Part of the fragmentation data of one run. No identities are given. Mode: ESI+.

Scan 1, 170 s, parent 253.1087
(109.1014; 17) (121.0612; 16) (131.0820; 18) (154.0575; 12)
(155.9557; 12) (173.1328; 12) (179.0991; 20) (191.1401; 16)
(209.1130; 36) (220.1307; 12) (234.0890; 13) (251.0901; 15)
(251.1194; 13) (253.1049; 100)

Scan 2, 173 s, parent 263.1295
(119.9165; 47) (166.0929; 44) (179.1024; 57) (183.0992; 100)
(194.1053; 46) (202.1031; 46) (207.0973; 73) (211.0618; 51)
(227.1095; 46) (229.0705; 54) (230.0803; 66) (240.0806; 45)
(243.0764; 56) (261.1102; 79)

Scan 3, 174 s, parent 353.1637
(111.0836; 8) (135.0777; 8) (139.0360; 11) (141.0673; 9)
(145.1028; 11) (165.1306; 9) (183.0980; 10) (191.1122; 9)
(191.1457; 10) (195.0243; 9) (195.0976; 100) (196.1017; 10)
(351.1386; 25) (351.1734; 32)

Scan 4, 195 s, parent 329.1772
(107.0862; 46) (135.1313; 62) (147.0829; 46) (162.0851; 46)
(163.1080; 44) (231.1033; 46) (233.1543; 100) (237.0742; 67)
(248.1081; 64) (251.1635; 47) (255.0900; 63) (290.1545; 99)
(313.1494; 52) (327.1634; 66)

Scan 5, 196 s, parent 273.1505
(148.0815; 9) (151.1100; 8) (156.0985; 8) (163.1134; 8)
(169.0277; 8) (186.1279; 10) (193.0145; 8) (197.1280; 8)
(226.1667; 9) (237.0812; 9) (242.0835; 8) (255.1003; 8)
(258.1288; 9) (271.1870; 100)

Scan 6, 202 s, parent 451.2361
(137.0654; 13) (144.9303; 12) (191.1386; 18) (203.0968; 12)
(221.1169; 14) (273.1431; 100) (274.1442; 33) (275.1529; 18)
(349.1052; 11) (400.1995; 13) (448.2403; 17) (449.2191; 26)
(449.2682; 23) (451.2307; 17)

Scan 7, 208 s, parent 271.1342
(107.9693; 57) (123.0445; 57) (137.0562; 71) (142.9979; 58)
(143.0849; 66) (156.0674; 64) (165.1218; 58) (175.1130; 57)
(181.0599; 64) (193.0803; 66) (201.0303; 57) (251.0650; 77)
(255.1293; 100) (269.1619; 58)

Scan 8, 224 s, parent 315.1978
(149.0543; 10) (162.9678; 10) (175.0739; 11) (193.0641; 10)
(195.0355; 11) (203.1018; 16) (225.0067; 10) (237.1629; 10)
(243.0940; 11) (266.0455; 10) (271.1310; 15) (279.0936; 10)
(313.1756; 100) (313.2202; 19)

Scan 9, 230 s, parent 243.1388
(113.9613; 17) (124.0116; 15) (143.0815; 16) (149.0956; 17)
(162.9674; 41) (172.8346; 17) (173.0100; 15) (179.1160; 15)
(181.9855; 15) (189.1268; 15) (200.1583; 15) (203.1000; 100)
(209.1557; 15) (215.0663; 17)

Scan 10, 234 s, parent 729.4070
(107.0843; 6) (313.1751; 6) (314.1862; 6) (344.7313; 5)
(345.1675; 7) (391.2105; 10) (404.2049; 7) (421.2102; 5)
(436.4685; 6) (436.9552; 6) (437.1920; 100) (438.1971; 64)
(439.2002; 8) (509.2717; 6)

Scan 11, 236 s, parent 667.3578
(151.1194; 8) (161.0879; 8) (209.0806; 10) (240.0865; 8)
(329.1641; 10) (342.1959; 9) (345.1627; 100) (346.1654; 15)
(347.1685; 11) (361.1519; 9) (362.1642; 10) (440.1423; 9)
(447.5223; 9) (557.8212; 8)

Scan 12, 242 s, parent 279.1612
(93.0629; 19) (135.0569; 19) (139.0577; 21) (178.0701; 19)
(180.9449; 18) (200.0735; 19) (203.1039; 100) (215.0775; 19)
(217.9495; 17) (221.1131; 20) (233.7661; 23) (259.0018; 17)
(277.1358; 27) (277.1756; 50)

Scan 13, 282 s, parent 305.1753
(72.0935; 37) (113.0010; 43) (167.0662; 40) (172.0611; 40)
(186.0629; 36) (191.1454; 42) (203.0979; 38) (207.1057; 39)
(230.1383; 50) (257.1875; 45) (262.9221; 46) (301.0985; 58)
(303.1496; 61) (303.1915; 100)

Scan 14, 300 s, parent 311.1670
(100.9980; 54) (111.0856; 50) (111.1150; 53) (131.0850; 49)
(131.9480; 59) (145.0979; 55) (149.0566; 52) (163.0467; 68)
(165.1298; 55) (169.0016; 59) (231.1354; 84) (271.1317; 58)
(273.1369; 57) (309.1561; 100)

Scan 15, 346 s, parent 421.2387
(99.0927; 63) (111.1149; 90) (165.1220; 73) (175.1474; 62)
(211.0567; 58) (250.1609; 56) (288.9188; 75) (302.0587; 57)
(321.1418; 67) (369.7091; 60) (375.0982; 56) (389.1169; 74)
(419.2041; 100) (419.2546; 74)

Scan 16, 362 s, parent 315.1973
(95.9561; 7) (107.9678; 7) (109.0958; 7) (123.1203; 7)
(149.0790; 8) (173.0681; 7) (175.0770; 8) (176.9943; 7)
(179.9671; 7) (201.1005; 7) (216.9185; 7) (277.9617; 7)
(313.1747; 11) (315.1943; 100)

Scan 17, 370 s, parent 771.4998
(165.1256; 51) (221.1182; 69) (249.1861; 53) (268.1043; 61)
(351.1495; 57) (385.1684; 54) (389.2399; 59) (441.2958; 54)
(674.4563; 57) (723.3911; 78) (767.3411; 77) (768.3651; 59)
(769.3745; 83) (769.4188; 100)

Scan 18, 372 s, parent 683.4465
(79.8814; 72) (133.0225; 75) (161.1388; 88) (214.1305; 77)
(289.1146; 78) (337.2185; 81) (382.2604; 75) (412.2666; 75)
(413.1926; 98) (491.0479; 77) (614.0365; 100) (631.2354; 78)
(681.3538; 80) (681.3980; 95)

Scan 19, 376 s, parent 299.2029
(110.0977; 15) (128.9901; 18) (145.1004; 16) (151.0731; 17)
(155.0054; 15) (215.1859; 17) (219.1044; 16) (223.1266; 20)
(240.9265; 16) (245.0886; 19) (254.1245; 19) (257.2467; 33)
(278.1302; 27) (297.1803; 100)

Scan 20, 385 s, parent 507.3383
(75.0899; 57) (154.0551; 62) (207.1310; 58) (246.1039; 58)
(328.1133; 70) (348.1979; 54) (349.1234; 56) (421.2124; 100)
(431.4997; 75) (465.1801; 59) (468.2675; 54) (504.2429; 57)
(505.2278; 93) (505.2840; 60)

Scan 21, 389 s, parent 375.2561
(191.1384; 90) (239.2886; 48) (270.8980; 49) (278.1498; 48)
(297.1798; 54) (299.1959; 67) (312.0721; 47) (331.1670; 51)
(340.1630; 50) (352.0042; 52) (357.1939; 56) (373.1694; 78)
(373.2292; 100) (373.2650; 73)

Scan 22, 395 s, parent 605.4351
(95.0473; 61) (141.0884; 63) (223.1353; 61) (267.0623; 61)
(288.9279; 78) (299.1978; 88) (349.1768; 63) (368.1722; 62)
(368.4167; 69) (470.1688; 59) (471.4039; 61) (500.6067; 59)
(543.2553; 70) (603.3387; 100)

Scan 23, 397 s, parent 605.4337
(121.1030; 100) (226.9474; 80) (291.1586; 66) (315.1882; 95)
(329.1888; 75) (347.1627; 75) (369.2045; 67) (391.1487; 66)
(393.1628; 66) (570.3394; 71) (571.7663; 67) (594.7618; 67)
(603.2999; 84) (603.4238; 67)

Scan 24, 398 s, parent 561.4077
(161.0934; 64) (177.0867; 72) (301.2195; 64) (327.1234; 56)
(345.1636; 57) (348.1580; 57) (413.0472; 56) (449.2939; 57)
(488.1283; 56) (496.7899; 57) (510.2826; 60) (558.2977; 62)
(559.2847; 100) (559.3347; 55)

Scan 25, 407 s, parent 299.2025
(105.9479; 44) (119.0812; 47) (123.1108; 42) (137.0948; 100)
(138.1368; 52) (161.1278; 69) (170.9372; 43) (191.1404; 59)
(221.1268; 47) (237.0214; 64) (245.3112; 43) (265.1173; 47)
(277.1645; 56) (278.1363; 46)

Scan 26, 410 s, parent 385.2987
(109.1061; 64) (121.1076; 59) (131.0466; 59) (152.0806; 59)
(165.1200; 100) (244.1103; 72) (258.0876; 63) (259.1150; 61)
(260.0932; 61) (270.3117; 73) (319.1307; 60) (359.1551; 82)
(383.2303; 61) (383.2680; 91)

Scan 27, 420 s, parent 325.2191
(61.0454; 52) (143.0558; 55) (144.9786; 55) (147.0760; 54)
(259.0768; 54) (269.1394; 53) (277.2089; 53) (279.0944; 53)
(285.2826; 82) (286.3015; 100) (296.1632; 63) (299.1129; 56)
(305.1570; 61) (323.2093; 75)

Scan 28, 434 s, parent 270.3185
(91.0543; 73) (135.0806; 72) (156.0433; 80) (164.0552; 100)
(180.1407; 73) (187.9712; 77) (189.1629; 73) (195.0954; 72)
(199.1098; 75) (203.1014; 81) (217.1971; 87) (231.0303; 77)
(231.1089; 84) (244.9352; 84)

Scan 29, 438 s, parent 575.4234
(125.0577; 93) (125.0956; 72) (240.1855; 74) (267.0756; 100)
(288.9349; 72) (291.1552; 74) (313.1562; 81) (326.8853; 79)
(357.1992; 79) (396.8458; 74) (426.8407; 86) (462.8309; 77)
(516.2339; 82) (545.2479; 91)

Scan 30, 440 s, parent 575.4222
(134.0621; 75) (161.0932; 75) (162.1053; 77) (181.0658; 80)
(183.0289; 75) (261.0276; 100) (261.1402; 77) (270.1782; 91)
(341.1370; 80) (400.1200; 81) (465.1851; 97) (469.2292; 83)
(532.4915; 83) (546.5085; 84)

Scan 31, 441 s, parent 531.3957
(154.1518; 88) (157.0068; 77) (168.1052; 77) (200.0825; 77)
(207.0971; 79) (222.1172; 84) (245.1841; 77) (355.2087; 85)
(393.1752; 91) (414.8369; 81) (429.1884; 78) (430.9055; 78)
(442.8409; 77) (529.3128; 100)

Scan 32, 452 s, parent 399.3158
(123.1201; 70) (133.0869; 75) (181.0473; 87) (183.1154; 73)
(195.1359; 77) (237.1082; 79) (243.1293; 82) (247.2081; 69)
(293.1904; 75) (317.8767; 80) (342.7017; 70) (345.6964; 72)
(369.7026; 82) (397.2738; 100)

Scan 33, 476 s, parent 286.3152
(141.0887; 37) (144.0911; 43) (175.1452; 39) (197.0981; 39)
(199.1095; 49) (203.1956; 43) (207.0942; 37) (211.0427; 42)
(220.9297; 100) (237.1447; 39) (240.9160; 40) (254.1438; 43)
(260.9345; 37) (284.3320; 70)

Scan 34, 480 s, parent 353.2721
(153.0837; 61) (173.0182; 60) (174.1353; 57) (209.0525; 60)
(243.0758; 60) (245.1469; 60) (267.0964; 57) (288.9226; 100)
(294.0840; 59) (302.7692; 92) (310.7101; 67) (327.8871; 63)
(340.7699; 72) (351.1780; 63)

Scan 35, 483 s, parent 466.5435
(102.0913; 77) (109.0623; 77) (151.0757; 77) (163.1410; 77)
(165.1274; 75) (194.0251; 93) (205.1595; 79) (222.0963; 77)
(242.2879; 75) (270.3199; 98) (309.2274; 85) (310.1241; 100)
(457.1793; 84) (464.2069; 92)

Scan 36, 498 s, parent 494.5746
(90.9724; 41) (199.1488; 39) (226.9496; 90) (235.1304; 42)
(243.2865; 39) (249.1518; 46) (253.1420; 40) (276.1323; 39)
(277.1718; 39) (288.9204; 100) (356.9048; 53) (410.7241; 42)
(428.0508; 41) (479.3506; 42)

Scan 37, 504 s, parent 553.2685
(199.1743; 64) (265.0989; 62) (269.2143; 61) (273.7004; 71)
(371.1831; 71) (378.6967; 69) (405.7220; 75) (416.3630; 65)
(418.8768; 100) (486.8831; 66) (487.0825; 69) (499.3043; 74)
(551.2910; 66) (551.3383; 90)

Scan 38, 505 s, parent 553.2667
(119.0840; 72) (182.9618; 64) (263.1190; 64) (299.2191; 83)
(331.6749; 78) (346.2515; 63) (356.9214; 67) (357.1696; 64)
(403.1758; 74) (423.6725; 63) (445.0300; 63) (492.9730; 72)
(527.9728; 74) (551.2860; 100)

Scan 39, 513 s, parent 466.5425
(123.0406; 61) (147.1169; 73) (214.2501; 64) (235.1324; 62)
(242.2808; 97) (263.1128; 61) (276.1591; 65) (287.2328; 58)
(311.1734; 75) (327.2279; 60) (352.8383; 58) (398.9019; 100)
(430.7736; 77) (437.2505; 61)

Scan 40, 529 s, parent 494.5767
(155.9711; 16) (199.2360; 17) (202.8569; 19) (223.9036; 17)
(226.9505; 24) (288.9211; 100) (289.9263; 20) (356.8990; 25)
(362.9199; 34) (371.1543; 17) (398.1996; 17) (402.6605; 18)
(424.8943; 28) (452.2892; 17)

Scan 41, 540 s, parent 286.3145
(113.1278; 25) (119.9078; 21) (121.0373; 23) (137.9664; 21)
(147.1117; 25) (172.1105; 23) (197.0057; 26) (213.1324; 22)
(220.9324; 33) (255.9745; 21) (268.0915; 22) (268.2986; 33)
(270.8131; 23) (284.2946; 100)

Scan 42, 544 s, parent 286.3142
(111.0754; 9) (122.0556; 8) (130.1208; 9) (132.9881; 8)
(137.1308; 9) (155.1022; 10) (190.0863; 10) (207.1229; 8)
(212.1575; 10) (220.9343; 12) (226.1459; 11) (248.8536; 9)
(284.2926; 100) (284.3304; 18)

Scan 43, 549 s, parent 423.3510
(90.9784; 7) (117.9741; 7) (179.0845; 6) (216.9128; 7)
(220.9297; 10) (253.0920; 6) (261.1828; 8) (288.9216; 13)
(292.1488; 8) (318.7223; 8) (358.1453; 8) (385.2324; 8)
(423.3459; 100)

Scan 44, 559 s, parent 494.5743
(135.0553; 22) (226.9501; 100) (247.1270; 19) (270.3206; 20)
(288.9252; 69) (294.9392; 32) (320.0953; 19) (381.3054; 20)
(424.9045; 37) (425.1290; 20) (430.9013; 28) (453.8202; 20)
(468.9286; 22) (492.6602; 20)

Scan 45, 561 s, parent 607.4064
(151.0716; 11) (295.0933; 8) (350.1462; 18) (351.1566; 24)
(352.1527; 8) (353.1636; 6) (368.1516; 12) (407.2187; 100)
(408.2196; 40) (435.2161; 15) (436.2147; 11) (492.2832; 10)
(493.2901; 10) (549.3495; 6)

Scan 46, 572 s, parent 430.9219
(125.1315; 9) (158.9629; 23) (158.9885; 10) (195.0971; 9)
(226.8291; 10) (226.9491; 100) (227.9495; 15) (252.2534; 9)
(269.1850; 9) (294.9449; 9) (380.7176; 9) (413.2904; 9)
(428.7355; 9) (429.3150; 17)

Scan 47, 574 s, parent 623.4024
(151.0717; 13) (167.1026; 13) (226.9508; 12) (395.2226; 15)
(423.2112; 100) (424.2132; 29) (463.2891; 16) (465.3022; 11)
(480.2787; 19) (508.2863; 13) (604.5939; 14) (620.4056; 51)
(620.9005; 24) (621.4135; 20)

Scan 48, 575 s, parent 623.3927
(226.9440; 17) (264.2641; 18) (423.1928; 87) (424.1956; 32)
(425.1888; 25) (452.1872; 16) (463.2812; 14) (464.2722; 15)
(480.2852; 15) (604.6000; 21) (605.6133; 19) (620.4092; 100)
(620.9111; 41) (621.4065; 26)

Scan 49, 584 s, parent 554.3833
(117.0955; 60) (158.9632; 60) (220.9321; 76) (243.1597; 100)
(269.8708; 87) (352.8928; 61) (420.9156; 63) (428.1786; 99)
(492.2394; 68) (518.3032; 72) (524.1470; 69) (536.8455; 68)
(550.6390; 72) (552.4280; 71)

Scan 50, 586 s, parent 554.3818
(188.1078; 31) (226.9497; 67) (231.1756; 40) (263.1331; 36)
(270.2869; 35) (284.1013; 32) (284.8196; 30) (352.8949; 35)
(353.3138; 37) (518.8483; 30) (522.2634; 31) (543.3597; 33)
(543.8795; 100) (552.4135; 50)

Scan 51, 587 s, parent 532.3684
(175.1351; 44) (221.1429; 44) (226.9529; 100) (228.2586; 47)
(265.1285; 47) (284.2054; 45) (362.9324; 68) (375.2310; 51)
(431.9319; 45) (521.8771; 49) (529.3626; 79) (529.8250; 44)
(530.3839; 70) (530.5204; 68)

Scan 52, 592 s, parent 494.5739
(113.1362; 11) (166.0902; 11) (193.1497; 13) (226.9488; 100)
(239.1592; 10) (242.2808; 13) (288.9261; 20) (320.8601; 11)
(356.9038; 13) (402.0686; 10) (420.2943; 14) (430.9340; 12)
(491.3602; 13) (492.5429; 26)

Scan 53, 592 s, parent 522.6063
(182.8968; 53) (184.8900; 55) (186.1222; 60) (226.9513; 45)
(252.8735; 64) (254.8705; 51) (268.2982; 51) (320.8672; 100)
(389.8465; 57) (456.8377; 74) (476.5042; 52) (480.4225; 49)
(520.3162; 47) (520.5769; 88)

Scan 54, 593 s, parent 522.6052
(145.8617; 66) (184.8883; 100) (206.9797; 75) (270.3141; 93)
(311.1662; 63) (320.8965; 91) (321.8594; 64) (330.8417; 63)
(331.1604; 70) (405.8380; 61) (471.1501; 67) (488.8296; 78)
(520.2595; 72) (520.5820; 68)

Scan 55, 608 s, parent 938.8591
(137.1287; 8) (226.9508; 15) (362.9248; 8) (466.5315; 100)
(467.5346; 55) (468.5452; 8) (469.5300; 12) (521.2445; 7)
(540.2598; 8) (617.1487; 9) (851.8009; 7) (858.7628; 8)
(935.9219; 7) (938.8555; 9)

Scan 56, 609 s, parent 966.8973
(226.9488; 27) (250.9085; 10) (307.1559; 11) (404.9487; 11)
(494.5639; 100) (494.7230; 11) (495.2999; 56) (495.5663; 28)
(496.3008; 24) (498.9018; 17) (524.8224; 12) (525.7211; 10)
(572.4486; 11) (898.7823; 12)

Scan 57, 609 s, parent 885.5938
(172.0039; 8) (201.2102; 8) (326.2890; 8) (352.2032; 9)
(362.9258; 10) (410.4635; 8) (411.4876; 13) (413.2599; 61)
(494.5678; 71) (495.2986; 100) (495.5664; 16) (496.3034; 46)
(497.3005; 8) (840.7416; 8)

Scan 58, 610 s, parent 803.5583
(184.0621; 3) (189.0127; 4) (226.9510; 17) (301.1394; 12)
(408.2922; 3) (410.4673; 7) (413.0194; 3) (413.2634; 100)
(414.2675; 33) (415.2776; 10) (430.9191; 3)

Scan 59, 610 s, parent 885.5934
(158.9660; 12) (226.9539; 22) (291.0949; 12) (362.9241; 16)
(410.4650; 14) (413.2665; 61) (414.2688; 15) (493.5616; 20)
(494.5661; 87) (495.2964; 100) (495.5661; 43) (496.3041; 21)
(496.5573; 16) (844.6536; 12)

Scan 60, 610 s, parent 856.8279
(208.7822; 9) (226.9459; 10) (227.9590; 9) (244.9290; 11)
(324.8525; 11) (357.1438; 10) (362.9193; 10) (414.2662; 11)
(420.8673; 11) (466.5318; 100) (467.5353; 31) (468.5332; 14)
(490.9958; 9) (853.5497; 12)

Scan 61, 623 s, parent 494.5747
(193.1503; 8) (226.9503; 100) (242.2806; 26) (270.3137; 21)
(288.9133; 8) (294.9348; 16) (310.8294; 8) (320.8668; 9)
(357.1436; 13) (362.9285; 15) (393.8902; 9) (479.1030; 9)
(491.5426; 9) (492.5504; 22)

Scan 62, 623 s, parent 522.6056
(158.9633; 42) (184.8920; 73) (270.3180; 100) (298.3008; 74)
(320.8550; 55) (325.0640; 44) (330.2847; 50) (372.7399; 45)
(375.7741; 41) (456.8387; 43) (474.3833; 43) (506.3517; 41)
(520.5684; 83) (520.6044; 78)

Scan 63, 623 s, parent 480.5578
(162.1385; 57) (185.8839; 47) (222.1589; 54) (226.9460; 100)
(227.9456; 41) (256.2904; 72) (257.2983; 46) (282.0514; 43)
(342.9560; 62) (343.2242; 47) (366.8951; 41) (394.2538; 50)
(413.2011; 47) (477.8926; 45)

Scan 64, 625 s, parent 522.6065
(184.8871; 100) (205.1134; 26) (252.8750; 27) (269.3145; 26)
(277.1248; 28) (354.3978; 30) (360.2862; 33) (381.2793; 29)
(386.2638; 27) (388.8571; 81) (405.8327; 32) (430.9207; 27)
(480.5137; 30) (520.5842; 28)

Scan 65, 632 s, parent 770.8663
(158.9616; 25) (226.9503; 100) (242.9645; 11) (247.1049; 12)
(263.1201; 15) (294.9404; 18) (362.9234; 48) (430.9121; 78)
(463.2133; 11) (498.8967; 83) (544.8032; 11) (566.8885; 41)
(567.8887; 17) (634.8730; 13)

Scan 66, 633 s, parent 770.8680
(158.9635; 33) (226.9495; 100) (362.9253; 31) (430.9134; 78)
(447.9118; 9) (498.9021; 100) (499.9046; 12) (566.8886; 48)
(634.8788; 52) (635.8770; 15) (647.5078; 10) (702.8613; 12)
(704.6230; 15) (768.7137; 9)

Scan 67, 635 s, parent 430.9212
(90.9797; 4) (158.9615; 25) (184.8835; 4) (226.9497; 100)
(227.9503; 10) (228.9545; 6) (252.8714; 4) (253.2969; 4)
(294.9356; 7) (320.8614; 4) (362.9195; 7) (364.9523; 4)
(388.8569; 4) (429.3377; 7)

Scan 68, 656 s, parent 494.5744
(158.9631; 32) (226.9496; 100) (242.2784; 16) (294.9388; 15)
(328.9009; 13) (357.1435; 15) (362.9245; 32) (430.9111; 19)
(447.7665; 12) (453.7795; 13) (464.7997; 12) (471.7894; 13)
(484.7179; 12) (492.5516; 50)

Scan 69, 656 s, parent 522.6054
(184.8888; 45) (185.8905; 27) (226.9489; 25) (250.3004; 29)
(251.0662; 34) (254.2870; 34) (270.3128; 100) (388.8513; 81)
(394.8510; 31) (413.2661; 25) (413.9380; 26) (456.8354; 44)
(519.3105; 26) (520.5807; 98)

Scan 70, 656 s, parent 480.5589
(123.0783; 58) (156.0856; 60) (158.9659; 60) (242.2853; 100)
(256.2906; 58) (267.1219; 67) (281.9780; 71) (357.3130; 60)
(384.3458; 62) (390.8467; 68) (435.2885; 74) (440.1524; 62)
(447.0905; 58) (478.5370; 74)

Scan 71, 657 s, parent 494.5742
(143.8544; 6) (158.9609; 13) (167.1803; 6) (226.9492; 100)
(294.9344; 10) (340.0247; 6) (362.9283; 15) (398.6729; 7)
(430.9109; 8) (453.7779; 9) (465.7744; 8) (469.7952; 6)
(471.7955; 14) (492.5493; 28)

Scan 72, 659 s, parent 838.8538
(175.9630; 6) (226.9489; 100) (294.9381; 8) (362.9300; 23)
(363.9255; 7) (430.9059; 32) (498.9026; 12) (566.8906; 44)
(634.8704; 19) (635.8985; 9) (702.8658; 20) (705.2801; 6)
(770.8491; 16) (838.8509; 7)

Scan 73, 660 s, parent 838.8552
(226.9493; 100) (227.9526; 13) (362.9219; 29) (430.9127; 65)
(498.8979; 32) (500.9073; 11) (566.8854; 65) (567.8865; 18)
(634.8748; 43) (635.8859; 12) (636.8892; 15) (702.8635; 72)
(772.8329; 11) (835.5704; 11)

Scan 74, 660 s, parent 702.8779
(158.9617; 33) (179.9505; 11) (226.9486; 100) (243.9387; 11)
(362.9200; 36) (422.8774; 11) (430.9159; 85) (437.1496; 11)
(441.8146; 10) (498.8991; 21) (566.8848; 20) (680.0299; 12)
(699.9803; 11) (700.6240; 11)

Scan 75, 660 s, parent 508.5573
(158.9670; 21) (253.8833; 10) (254.2894; 10) (256.2598; 11)
(274.2730; 8) (284.2883; 12) (293.1351; 10) (368.0312; 9)
(397.4247; 8) (399.1885; 9) (443.2047; 9) (502.8139; 9)
(506.3191; 11) (508.5623; 100)

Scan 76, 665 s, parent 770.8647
(147.1172; 10) (158.9601; 17) (226.9498; 100) (227.9424; 8)
(294.9478; 10) (298.9205; 10) (362.9233; 31) (430.9116; 35)
(498.9040; 42) (566.8848; 28) (632.5984; 8) (634.8698; 15)
(701.3592; 9) (702.8680; 9)

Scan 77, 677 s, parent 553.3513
(278.1412; 5) (324.3222; 4) (362.9200; 5) (441.2165; 20)
(442.2201; 7) (497.2798; 100) (498.2827; 34) (499.2817; 18)
(508.5396; 9) (509.5525; 6) (534.5898; 5) (550.6298; 10)
(551.0331; 5) (551.6226; 8)

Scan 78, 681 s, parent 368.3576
(153.0547; 8) (184.8845; 11) (282.3139; 100) (283.3157; 12)
(301.1716; 7) (308.3335; 11) (309.3344; 13) (314.3177; 9)
(320.8530; 11) (322.8582; 8) (326.3417; 48) (327.3464; 20)
(328.3448; 8) (366.1279; 10)

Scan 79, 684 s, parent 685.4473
(90.9787; 13) (226.9514; 25) (352.8375; 14) (430.9153; 20)
(615.4968; 100) (616.5065; 55) (617.5050; 15) (618.4921; 14)
(625.5113; 12) (659.3344; 14) (661.4571; 12) (661.7642; 14)
(683.5502; 12) (683.6487; 15)

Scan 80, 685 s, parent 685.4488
(158.9628; 22) (226.9489; 42) (301.2036; 15) (362.9278; 38)
(408.8269; 16) (430.9124; 18) (566.8896; 15) (614.7378; 16)
(615.4915; 100) (616.4995; 52) (617.5417; 22) (617.5787; 18)
(618.5078; 18) (683.4822; 14)

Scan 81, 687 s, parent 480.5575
(102.0875; 6) (200.8579; 5) (243.9458; 6) (256.2661; 7)
(259.2852; 7) (270.3098; 6) (277.1759; 7) (298.9031; 6)
(337.3034; 6) (413.2624; 6) (462.5071; 6) (477.4986; 7)
(478.5374; 9) (480.5510; 100)

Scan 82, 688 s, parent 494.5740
(97.1037; 5) (158.9624; 16) (226.9492; 100) (242.2840; 8)
(270.2741; 5) (294.9357; 12) (312.0651; 5) (325.6951; 5)
(362.9246; 16) (374.8124; 5) (426.9186; 5) (429.0788; 5)
(447.6659; 7) (492.5453; 11)

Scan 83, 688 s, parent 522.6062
(151.0731; 23) (184.8817; 44) (185.8915; 25) (243.9418; 23)
(250.1170; 27) (252.8771; 44) (270.3150; 30) (270.9833; 24)
(271.3133; 25) (282.3048; 36) (386.8578; 26) (436.4673; 28)
(467.1571; 24) (520.5769; 100)

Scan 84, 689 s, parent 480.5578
(185.8915; 100) (229.2661; 80) (236.1340; 76) (275.1241; 76)
(276.9348; 88) (284.8085; 86) (331.2504; 88) (342.8482; 71)
(353.9600; 98) (415.8545; 78) (442.2874; 71) (448.4706; 76)
(462.5139; 71)

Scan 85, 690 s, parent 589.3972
(151.0701; 10) (152.0754; 5) (167.1013; 5) (184.9890; 3)
(226.9461; 6) (389.2053; 100) (390.2071; 30) (391.2144; 12)
(407.2148; 9) (474.2718; 28) (475.2737; 15) (476.2736; 4)
(477.2589; 3) (544.8900; 3)

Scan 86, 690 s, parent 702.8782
(136.1116; 12) (156.9892; 11) (158.9599; 54) (226.9467; 82)
(362.9204; 48) (430.9116; 100) (498.8989; 24) (566.8904; 12)
(630.7047; 11) (637.4509; 12) (698.9776; 25) (699.4382; 10)
(699.4894; 24) (699.7388; 11)

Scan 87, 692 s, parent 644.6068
(158.8631; 44) (191.1005; 39) (226.9498; 53) (227.9517; 48)
(293.1429; 41) (308.2977; 40) (332.9599; 53) (362.9241; 59)
(558.9711; 40) (611.9138; 47) (640.9505; 98) (642.4375; 54)
(642.4728; 46) (642.6051; 100)

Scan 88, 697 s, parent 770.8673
(90.9798; 11) (158.9602; 48) (226.9492; 99) (294.9407; 17)
(362.9229; 47) (430.9114; 93) (498.8989; 100) (499.8974; 12)
(566.8892; 74) (567.9008; 11) (568.8932; 12) (634.8794; 33)
(702.8516; 22) (767.4958; 14)

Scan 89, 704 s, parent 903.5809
(158.9579; 15) (226.9494; 100) (294.9346; 12) (362.9206; 31)
(430.9120; 13) (521.2553; 12) (566.8826; 17) (634.8719; 41)
(661.2993; 27) (702.8585; 29) (770.8463; 16) (839.8572; 14)
(886.5627; 18) (903.5760; 21)

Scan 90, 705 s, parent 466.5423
(214.2412; 77) (226.9458; 64) (242.2847; 70) (243.2939; 100)
(295.9367; 57) (312.2591; 59) (324.3428; 70) (349.1613; 64)
(397.2032; 67) (401.2637; 61) (406.2029; 77) (423.1646; 61)
(464.4816; 82) (464.5221; 62)

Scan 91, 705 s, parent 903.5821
(158.9595; 12) (226.9498; 100) (294.9360; 16) (362.9248; 47)
(430.9154; 17) (430.9675; 12) (498.8944; 21) (566.8843; 18)
(625.2975; 20) (634.8699; 32) (635.8786; 17) (697.7930; 12)
(770.8406; 35) (903.5815; 19)

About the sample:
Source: Cyanobacteria
Instrument: maXis
Preparation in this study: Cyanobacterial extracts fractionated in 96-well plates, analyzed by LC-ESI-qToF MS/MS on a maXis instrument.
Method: LC-ESI-qToF MS/MS, maXis
Study: Cyanobacteria
MassIVE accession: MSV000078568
